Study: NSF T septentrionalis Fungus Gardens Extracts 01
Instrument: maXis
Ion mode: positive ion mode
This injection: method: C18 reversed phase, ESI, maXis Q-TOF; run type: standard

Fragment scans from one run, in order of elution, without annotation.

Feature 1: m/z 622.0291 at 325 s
622.0298 (100); 540.0059 (19); 477.9845 (16); 558.0159 (12); 189.0509 (11); 423.2105 (10); 332.9122 (9); 241.1663 (9); 438.8863 (9); 559.0193 (8); 209.1159 (8); 381.0411 (7); 336.9578 (7); 413.0318 (7); 472.9117 (6); 291.1885 (6); 209.0215 (6); 405.9166 (6); 475.9938 (6); 415.9713 (5); 523.9417 (5); 467.0229 (5); 432.9878 (5); 559.3244 (5); 423.0138 (5); 520.7924 (5); 306.8197 (4); 485.0223 (4)

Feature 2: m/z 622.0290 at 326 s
622.0312 (100); 558.0063 (12); 393.9676 (9); 475.9411 (9); 398.0852 (9); 447.0648 (8); 540.0066 (8); 442.9412 (7); 467.7274 (7); 502.9652 (7); 452.0117 (7); 308.9278 (7); 475.9951 (7); 563.2072 (7); 396.8912 (7); 478.9821 (6); 413.9803 (6); 444.8159 (6); 541.2440 (6); 450.9726 (6); 388.8355 (6); 298.9616 (6); 513.0742 (6); 331.2059 (5); 511.1473 (5); 409.0128 (5); 497.9903 (5); 245.0631 (5)

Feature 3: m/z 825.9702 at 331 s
539.0958 (100); 209.1076 (94); 822.0216 (94); 654.9611 (88); 457.0472 (85); 424.4476 (84); 674.8224 (84); 280.9588 (80); 656.0255 (80); 585.0597 (76); 730.7656 (75); 546.7552 (74); 406.0345 (73); 631.7810 (73); 472.7698 (68); 704.9659 (68); 608.8755 (65); 748.9987 (59); 510.7610 (58); 636.9498 (58); 498.9057 (56); 622.7119 (49); 521.7974 (41); 468.7581 (40); 693.9738 (39); 666.7312 (35)

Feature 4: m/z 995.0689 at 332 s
922.0067 (100); 296.2175 (17); 924.0055 (16); 923.0257 (15); 656.9316 (15); 315.1958 (14); 693.0767 (13); 853.0023 (13); 615.2548 (12); 262.9799 (12); 817.8348 (11); 221.0605 (11); 638.5754 (11); 664.1642 (11); 231.1314 (11); 692.7932 (11); 733.7885 (10); 680.4761 (10); 318.1356 (10); 623.4391 (10); 894.9796 (10); 798.9733 (8); 707.0383 (8); 885.0549 (8); 839.8839 (8); 607.8332 (8); 536.4599 (8); 751.9271 (7)

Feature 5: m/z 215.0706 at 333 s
184.1120 (100); 212.1064 (27); 183.1095 (19); 195.0598 (15)

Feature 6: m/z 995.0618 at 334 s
336.1201 (100); 922.0126 (91); 407.9483 (19); 337.1224 (19); 678.1385 (16); 528.1713 (16); 775.5168 (14); 924.0237 (14); 744.9703 (13); 701.4009 (13); 634.7752 (12); 697.2755 (12); 678.2886 (11); 697.8961 (11); 529.8549 (11); 854.9352 (11); 930.0410 (11); 819.7528 (11); 811.0992 (10); 810.8976 (10); 511.1561 (10); 899.9995 (9); 918.2985 (9); 922.1019 (9); 977.0588 (9); 650.9987 (9); 692.1443 (9); 976.9633 (9)

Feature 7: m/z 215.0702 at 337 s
212.1067 (100); 184.1121 (57); 185.1153 (17); 204.0647 (8); 213.1248 (8); 186.1526 (6); 163.0278 (6); 198.0896 (5); 186.1173 (4); 200.1066 (4)

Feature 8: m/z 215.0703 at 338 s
212.1074 (100); 184.1122 (62); 213.1059 (24); 190.0454 (14); 182.1003 (8); 190.1197 (8); 183.1083 (6)

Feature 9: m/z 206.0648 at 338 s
184.1107 (100); 171.5383 (46); 185.1132 (31)

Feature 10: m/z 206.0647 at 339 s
184.1141 (100)

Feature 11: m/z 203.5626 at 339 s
184.1111 (100); 185.1364 (61); 185.0627 (52); 183.1028 (38); 186.1180 (32)

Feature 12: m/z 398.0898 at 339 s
334.0933 (100); 268.0990 (97); 316.0862 (29); 286.1028 (28); 337.1208 (26); 379.3195 (23); 298.0787 (21); 310.1006 (19); 276.0929 (18); 370.3483 (18); 294.1037 (17); 215.0491 (16); 318.9485 (15); 319.0952 (13); 347.0974 (13); 326.0710 (13); 305.0918 (13); 335.0999 (12); 281.1781 (12); 388.0886 (12); 284.0396 (12); 240.0717 (12); 295.1079 (11); 310.0713 (11); 274.0785 (10); 281.0816 (10); 336.1285 (10); 346.0891 (10)

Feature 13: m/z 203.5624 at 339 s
184.1153 (100); 186.1126 (44); 167.0347 (32)

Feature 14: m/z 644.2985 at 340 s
268.0962 (100); 269.0984 (37); 336.1204 (24); 314.1384 (17); 286.1043 (15); 333.1160 (11); 342.1189 (10); 334.1047 (5); 489.6707 (5); 315.1499 (4); 287.1148 (4); 637.0605 (3); 400.1079 (3); 212.1215 (3); 638.0435 (3); 442.1150 (3); 501.9579 (2); 386.7835 (2); 433.0306 (2); 319.0977 (2); 308.0885 (2); 336.9018 (2); 568.9725 (2); 616.9974 (2); 441.8701 (2)

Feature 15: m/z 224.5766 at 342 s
212.1077 (100); 213.1061 (17); 213.0399 (6)

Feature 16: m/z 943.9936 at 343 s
943.9905 (100); 336.1187 (22); 193.0593 (8); 393.4797 (7); 424.4763 (7); 338.2750 (7); 800.0073 (6); 388.9803 (6); 794.7537 (5); 464.9833 (5); 604.9279 (5); 901.4330 (5); 359.1400 (5); 478.7792 (5); 567.9973 (5); 733.8852 (5); 646.4605 (4); 681.6473 (4); 762.9320 (4); 763.7253 (4); 375.2426 (4); 782.9824 (4); 538.7404 (4); 632.3261 (4); 869.1505 (4); 855.7756 (4); 772.0420 (4); 627.3304 (3)

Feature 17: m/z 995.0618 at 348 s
922.0039 (100); 923.0170 (28); 860.0463 (17); 216.0992 (15); 993.0482 (12); 666.6783 (12); 348.0078 (12); 810.9807 (11); 338.1226 (11); 924.1362 (11); 957.0020 (11); 259.1620 (10); 741.0329 (10); 882.0366 (10); 660.0792 (9); 728.9404 (9); 623.2448 (9); 302.9310 (9); 773.0480 (8); 862.1385 (8); 761.6677 (8); 876.6742 (7); 586.9155 (7); 742.7657 (7); 881.8971 (7); 488.8863 (7); 872.1321 (7); 438.2642 (7)

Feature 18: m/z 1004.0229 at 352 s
943.9894 (100); 446.1190 (16); 656.8843 (16); 455.0761 (14); 735.9876 (13); 543.9101 (12); 710.9199 (12); 960.3242 (11); 856.7403 (11); 201.9927 (11); 606.9987 (10); 325.0683 (10); 405.2390 (10); 374.8229 (10); 434.7596 (10); 944.9982 (9); 747.0505 (9); 918.9950 (9); 922.8866 (9); 699.9122 (9); 771.0278 (9); 615.0271 (8); 667.8641 (8); 904.3899 (8); 911.1663 (8); 630.7457 (8); 309.2025 (7); 683.9962 (7)

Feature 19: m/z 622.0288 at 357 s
622.0269 (100); 478.0048 (23); 465.0316 (12); 525.0240 (11); 540.8372 (11); 309.9547 (11); 558.0147 (10); 262.9121 (10); 331.0130 (10); 244.7789 (10); 478.2272 (10); 341.9518 (9); 393.9852 (9); 480.0208 (9); 480.8354 (9); 340.9567 (9); 593.3951 (8); 297.0320 (8); 336.1199 (8); 481.2419 (8); 359.0623 (7); 540.0092 (7); 523.1612 (7); 311.1727 (7); 340.0274 (7); 432.0021 (7); 456.0128 (7); 523.4751 (7)

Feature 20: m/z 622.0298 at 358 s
622.0309 (100); 477.9937 (19); 540.0159 (18); 214.9707 (11); 343.8103 (11); 524.3973 (11); 338.1093 (10); 317.2018 (10); 523.4677 (10); 319.9283 (9); 334.9584 (9); 247.9341 (9); 572.8151 (9); 619.4553 (9); 538.9679 (8); 486.8355 (7); 230.8942 (7); 360.1031 (7); 457.9253 (6); 527.0171 (6); 480.8941 (6); 510.2100 (6); 564.8660 (6); 505.9501 (6); 563.0066 (5); 558.0165 (5); 261.1390 (4); 537.0264 (3)

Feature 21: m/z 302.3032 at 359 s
302.3055 (100); 284.2953 (29); 256.2620 (18); 285.3097 (11); 251.1148 (8)

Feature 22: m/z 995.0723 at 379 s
922.0025 (100); 899.2662 (17); 922.9780 (16); 741.5245 (16); 371.1553 (15); 757.1398 (15); 971.0122 (15); 574.4405 (14); 678.7278 (13); 711.0174 (13); 837.0905 (13); 754.7374 (13); 542.9658 (13); 183.1125 (12); 452.3748 (12); 735.0502 (12); 639.9081 (12); 310.0472 (12); 923.0154 (12); 780.8827 (12); 359.9842 (12); 321.2120 (11); 449.1874 (11); 949.0364 (11); 821.8620 (11); 625.2289 (10); 707.3163 (10); 498.9509 (9)

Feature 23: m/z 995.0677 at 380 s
922.0054 (100); 923.0297 (37); 912.5377 (19); 931.5027 (19); 267.1054 (19); 814.9095 (17); 592.9011 (16); 825.2611 (15); 800.6873 (14); 720.8190 (14); 875.9539 (14); 711.4391 (13); 252.1059 (12); 475.2755 (12); 937.9802 (12); 768.0471 (11); 882.3491 (11); 715.4452 (10); 869.4241 (10); 875.9908 (10); 546.6162 (10); 588.0342 (10); 277.0011 (9); 701.8806 (9); 726.8347 (9); 767.8724 (9); 778.9886 (9); 948.9261 (8)

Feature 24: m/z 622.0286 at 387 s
622.0298 (100); 540.0123 (15); 337.1125 (13); 261.2218 (9); 335.7790 (9); 354.0097 (8); 290.9193 (7); 388.0805 (7); 380.7903 (7); 418.7980 (7); 541.0040 (7); 497.1009 (7); 378.2687 (7); 334.8561 (7); 359.0018 (6); 477.9929 (6); 478.1588 (6); 487.3781 (6); 385.0939 (6); 406.8940 (6); 573.3594 (6); 500.2268 (6); 558.0007 (6); 339.2191 (6); 516.0966 (6); 587.1564 (6); 575.7629 (5); 563.1953 (5)

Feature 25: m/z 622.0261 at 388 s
622.0266 (100); 343.2258 (18); 477.9945 (17); 540.0059 (16); 395.9801 (15); 584.0350 (13); 467.9392 (11); 416.9612 (11); 508.8932 (11); 393.9591 (11); 459.2302 (11); 520.9788 (11); 308.9412 (10); 318.2518 (8); 274.9351 (7); 435.1588 (7); 351.0804 (6); 542.0254 (6); 619.3397 (6); 538.8945 (5); 587.0950 (5); 413.9722 (4)

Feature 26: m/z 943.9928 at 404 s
943.9921 (100); 464.6532 (14); 658.4364 (14); 614.8196 (13); 667.2972 (12); 469.8976 (11); 507.4963 (11); 511.0324 (10); 477.2425 (10); 563.5267 (10); 352.9092 (9); 757.7234 (9); 788.4236 (9); 624.8524 (9); 220.0998 (8); 611.0299 (8); 456.2520 (8); 830.0485 (8); 913.4863 (8); 605.5538 (8); 611.2772 (8); 622.0261 (8); 785.0319 (8); 711.0042 (7); 697.1521 (7); 767.0262 (7); 927.3814 (7); 733.4047 (7)

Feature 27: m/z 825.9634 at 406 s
825.9706 (100); 615.6031 (18); 631.2015 (17); 391.3053 (17); 612.0276 (15); 461.2907 (15); 422.9105 (14); 539.0137 (13); 822.0201 (13); 374.9384 (13); 431.5014 (13); 706.9093 (13); 409.0498 (12); 478.0875 (12); 729.4906 (11); 728.2764 (11); 768.5425 (11); 823.0326 (11); 408.8351 (11); 275.0675 (10); 477.2264 (10); 699.1596 (10); 515.1323 (10); 551.1617 (10); 604.7789 (9); 385.1753 (9); 659.3224 (9); 720.9538 (9)

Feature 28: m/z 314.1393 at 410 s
268.0984 (100); 175.1460 (18); 269.1015 (16); 255.1212 (13); 206.9793 (13); 269.1880 (10); 270.2030 (10); 286.1015 (9); 192.8423 (9); 233.0643 (9); 227.0509 (8)

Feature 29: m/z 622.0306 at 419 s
622.0302 (100); 460.0239 (22); 469.9422 (18); 347.1458 (16); 523.2337 (15); 579.2013 (13); 399.8494 (12); 500.1995 (12); 544.2156 (11); 343.1981 (11); 502.8111 (11); 306.8172 (10); 332.9319 (10); 292.9233 (10); 362.9390 (9); 449.1188 (9); 313.2119 (8); 539.9933 (8); 556.9534 (7); 476.0029 (7); 603.9939 (6); 407.0512 (6)

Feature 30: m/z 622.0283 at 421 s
622.0288 (100); 541.0010 (14); 236.8181 (13); 516.9679 (12); 333.0125 (12); 539.9982 (12); 315.1940 (11); 403.0039 (10); 449.2062 (9); 269.9933 (9); 387.0688 (9); 566.3622 (9); 485.3566 (9); 416.0385 (8); 357.2360 (8); 540.9222 (8); 601.9866 (7); 362.2021 (7); 406.2369 (6); 416.0149 (6); 366.1479 (6); 547.0142 (6); 384.0499 (6); 537.0172 (6); 373.1377 (5)

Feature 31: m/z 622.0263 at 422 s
622.0316 (100); 540.0090 (29); 446.8903 (15); 463.8213 (13); 287.9546 (13); 581.2958 (10); 428.0617 (10); 464.7868 (10); 393.9796 (10); 296.9886 (9); 358.9381 (9); 435.9810 (8); 506.9532 (8); 390.9772 (8); 331.1588 (8); 280.7570 (6); 478.9979 (6); 556.4718 (6); 394.0444 (5); 460.7915 (5); 498.7338 (4)

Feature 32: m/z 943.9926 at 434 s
943.9872 (100); 630.8406 (15); 556.2563 (13); 762.9313 (12); 936.9019 (12); 572.7057 (12); 735.4243 (11); 510.1635 (11); 469.2504 (11); 228.1303 (10); 857.0040 (9); 639.0540 (9); 597.1785 (9); 549.4887 (9); 632.9243 (8); 818.3548 (8); 843.8461 (8); 546.9409 (8); 548.6455 (8); 451.1207 (8); 595.1315 (8); 240.1114 (8); 512.5955 (8); 560.3678 (8); 673.5004 (8); 472.2502 (8); 647.2039 (8); 242.1544 (7)

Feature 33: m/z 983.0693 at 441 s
922.0128 (100); 923.0049 (32); 489.8683 (22); 659.9575 (22); 826.7939 (17); 700.9889 (16); 561.8523 (16); 223.1440 (15); 779.4307 (14); 413.2717 (14); 689.8571 (14); 874.8714 (14); 487.1619 (13); 606.0958 (13); 325.2097 (13); 677.9832 (12); 924.0324 (11); 746.9480 (11); 639.3185 (10); 836.9330 (10); 908.3860 (10); 866.0995 (10); 909.0062 (10); 575.4861 (10); 522.0929 (9); 413.9903 (9); 805.0822 (9); 775.3830 (9)

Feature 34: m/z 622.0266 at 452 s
622.0225 (100); 523.4766 (19); 540.0080 (18); 422.6647 (15); 278.1349 (13); 299.9675 (12); 362.2318 (11); 532.9603 (10); 606.2519 (10); 314.8356 (10); 619.3770 (10); 337.1175 (10); 477.9902 (8); 321.0862 (7); 559.0241 (7); 345.9599 (5); 546.6722 (5); 259.0807 (5)

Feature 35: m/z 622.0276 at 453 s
622.0304 (100); 539.9957 (17); 558.0121 (11); 619.4219 (11); 337.1035 (10); 620.3280 (9); 478.9885 (9); 349.9605 (8); 386.7508 (7); 563.0118 (7); 540.0555 (7); 391.9638 (7); 438.8999 (7); 373.9574 (7); 339.8934 (6); 478.0158 (6); 409.8567 (6); 285.0598 (6); 288.8956 (5); 510.6698 (5); 561.4109 (5); 521.4449 (5)

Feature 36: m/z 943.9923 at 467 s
943.9946 (100); 685.3677 (15); 807.2227 (14); 448.9717 (11); 787.3609 (11); 585.7994 (10); 787.0209 (10); 503.2453 (10); 683.0219 (9); 796.4039 (9); 906.4500 (9); 615.4983 (9); 226.1371 (8); 551.4965 (8); 742.1965 (8); 549.4760 (8); 555.7192 (8); 605.1896 (8); 723.5034 (8); 570.2413 (7); 766.5540 (7); 658.9181 (7); 664.6183 (7); 845.3129 (7); 461.2595 (7); 625.2851 (7); 305.1692 (7); 720.4319 (7)

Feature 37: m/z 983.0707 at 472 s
922.0025 (100); 385.2611 (22); 922.9985 (20); 926.2048 (14); 611.9711 (13); 575.4827 (13); 618.3268 (13); 776.4254 (13); 608.8118 (12); 349.0233 (12); 604.5325 (12); 643.0317 (11); 737.9517 (11); 438.8418 (11); 718.6370 (11); 617.7847 (11); 723.2764 (11); 408.1590 (10); 596.2603 (10); 445.0059 (10); 848.9376 (10); 773.8898 (10); 618.5719 (10); 307.1521 (10); 369.1601 (10); 701.4792 (10); 718.8796 (10); 425.3102 (9)

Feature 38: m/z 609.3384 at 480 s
609.3381 (100); 403.9968 (14); 382.2313 (13); 292.1610 (11); 338.1693 (10); 573.2247 (9); 255.2316 (9); 355.1577 (9); 538.3484 (8); 607.7277 (8); 397.1032 (8); 427.2196 (7); 248.8031 (7); 469.1629 (7); 447.7527 (5); 376.3873 (5); 490.1172 (5)

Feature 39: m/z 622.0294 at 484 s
622.0292 (100); 375.2994 (15); 354.3043 (14); 288.9588 (13); 291.2497 (12); 349.1317 (11); 368.1219 (11); 561.2232 (11); 420.1088 (10); 209.1288 (10); 618.6371 (10); 541.0198 (10); 559.0249 (10); 230.9364 (10); 265.2009 (9); 227.1321 (9); 396.2451 (9); 607.2177 (9); 312.9278 (9); 229.0079 (9); 353.0119 (9); 450.9954 (9); 408.1035 (8); 368.9026 (8); 523.4676 (8); 288.9008 (7); 540.0050 (7); 488.2051 (7)

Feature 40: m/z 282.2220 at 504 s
282.2231 (100); 211.1357 (13); 241.1655 (11); 188.0761 (8); 194.1058 (7); 210.1295 (6); 225.1117 (6); 223.2089 (5); 224.8561 (5)

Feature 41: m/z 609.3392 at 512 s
609.3351 (100); 196.8705 (20); 232.1033 (15); 398.9153 (12); 498.8963 (12); 353.2614 (10); 565.3782 (9); 607.1322 (9); 435.3733 (9); 593.5593 (8); 354.9100 (7); 393.7310 (7); 303.9791 (7); 270.8506 (7); 320.2258 (6); 607.3083 (6); 301.8960 (5); 474.9669 (5)

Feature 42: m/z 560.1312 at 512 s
560.1323 (100); 301.0597 (89); 227.0395 (48); 207.0232 (44); 256.2715 (41); 291.0929 (39); 358.0607 (39); 303.0665 (39); 304.0127 (39); 299.0649 (36); 300.0630 (36); 218.0683 (33); 352.2814 (33); 323.1442 (30); 388.9482 (29); 258.0201 (29); 228.0376 (28); 509.3391 (28); 544.4684 (27); 270.2078 (25); 311.2165 (25); 376.0734 (24); 357.0652 (23); 446.9064 (21); 558.4966 (21); 375.0737 (19); 551.5793 (17); 270.0204 (16)

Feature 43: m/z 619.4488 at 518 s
218.1109 (100); 247.0691 (79); 560.1546 (70); 540.0039 (65); 485.5598 (65); 560.1226 (65); 565.0157 (62); 524.4713 (59); 523.4659 (56); 602.4839 (56); 440.9161 (52); 337.1096 (47); 324.7363 (46); 617.1378 (44); 413.9658 (43); 436.8010 (43); 453.9439 (42); 471.8008 (42); 522.4183 (42); 605.2460 (40); 340.0470 (37); 344.7737 (33); 339.2497 (32); 581.0480 (31); 617.4358 (26); 254.0691 (21)

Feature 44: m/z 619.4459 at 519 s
521.4492 (100); 370.7396 (69); 477.9869 (66); 617.4128 (61); 204.0527 (53); 513.1970 (53); 577.3059 (53); 617.5422 (52); 361.7667 (49); 534.7714 (48); 445.1418 (46); 602.5026 (40); 313.9872 (35); 560.1588 (33); 313.2358 (31); 565.5054 (31); 396.8340 (31); 522.4843 (27); 612.6445 (25); 290.9177 (24); 545.5228 (20)

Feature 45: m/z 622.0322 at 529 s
622.0361 (100); 312.9731 (23); 290.9362 (16); 558.0206 (15); 541.0162 (13); 326.2820 (13); 441.3051 (12); 546.3611 (12); 262.8835 (12); 540.0069 (12); 524.5023 (11); 603.5482 (11); 253.2010 (9); 558.9985 (9); 311.2458 (8); 342.8089 (8); 614.1413 (8); 433.2249 (7); 494.3005 (7); 616.3124 (6); 619.4812 (6); 611.3449 (4)

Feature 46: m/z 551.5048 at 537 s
453.9718 (100); 315.2260 (96); 422.9464 (68); 549.4009 (67); 392.2114 (66); 480.1747 (66); 527.8743 (62); 245.2312 (61); 365.1383 (58); 414.9284 (58); 204.9651 (57); 305.0558 (56); 225.0444 (54); 551.5051 (53); 493.3217 (52); 429.9789 (51); 432.9926 (50); 492.4362 (48); 170.9814 (47); 407.0037 (47); 517.3919 (47); 545.9485 (45); 388.6742 (41); 231.8791 (40); 355.0644 (36); 549.4824 (35); 312.2951 (33); 398.8520 (29)

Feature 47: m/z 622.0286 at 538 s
622.0212 (100); 523.4758 (24); 218.8965 (16); 539.9935 (16); 413.9854 (16); 194.9972 (15); 239.0309 (15); 248.9449 (14); 353.7539 (13); 455.2438 (13); 369.3052 (12); 352.8082 (11); 620.4210 (11); 560.9999 (11); 347.9487 (11); 339.2931 (10); 523.4150 (10); 311.1519 (9); 620.4928 (9); 443.4344 (8); 365.2707 (8); 547.2714 (8); 619.4789 (7); 558.0355 (7); 479.1105 (6); 387.9305 (6); 560.0326 (6); 477.3496 (6)

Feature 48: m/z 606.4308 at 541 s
179.1633 (100); 452.3089 (87); 321.8931 (86); 308.2816 (84); 281.0423 (79); 310.9324 (77); 220.1280 (75); 207.1063 (72); 325.0304 (71); 488.8880 (69); 243.0677 (68); 349.9149 (68); 395.0263 (66); 375.2821 (65); 561.3756 (65); 284.0805 (60); 501.8369 (57); 457.6698 (55); 589.4409 (53); 586.4074 (52); 355.0012 (48); 459.2979 (45); 603.5168 (40); 480.7129 (36); 603.4420 (29); 510.2885 (28)

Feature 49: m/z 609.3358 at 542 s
609.3371 (100); 370.2342 (12); 607.3452 (11); 607.3237 (9); 282.2742 (8); 337.1122 (7); 338.7917 (7); 589.3210 (7); 204.0658 (6); 246.9818 (6); 289.1861 (6); 392.2066 (5); 606.5050 (5); 177.1232 (4); 494.9176 (3)

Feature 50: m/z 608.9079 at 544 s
592.0167 (100); 299.8375 (85); 297.2107 (82); 346.7883 (79); 607.1624 (78); 291.1260 (77); 607.3742 (74); 472.1064 (71); 284.8687 (68); 341.0724 (68); 265.2488 (67); 295.0120 (65); 417.2600 (65); 271.1899 (63); 607.3357 (59); 443.1811 (57); 425.7986 (51); 593.6985 (46); 590.5139 (41); 590.2332 (40); 606.5381 (26)

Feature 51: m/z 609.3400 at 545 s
609.3431 (100); 607.3368 (14); 353.2020 (11); 327.2327 (11); 606.4924 (9); 418.0374 (9); 515.9582 (9); 377.2588 (8); 291.1869 (8); 507.2564 (8); 535.1762 (7); 497.7537 (5); 493.6876 (5); 606.3963 (5); 527.9935 (4)
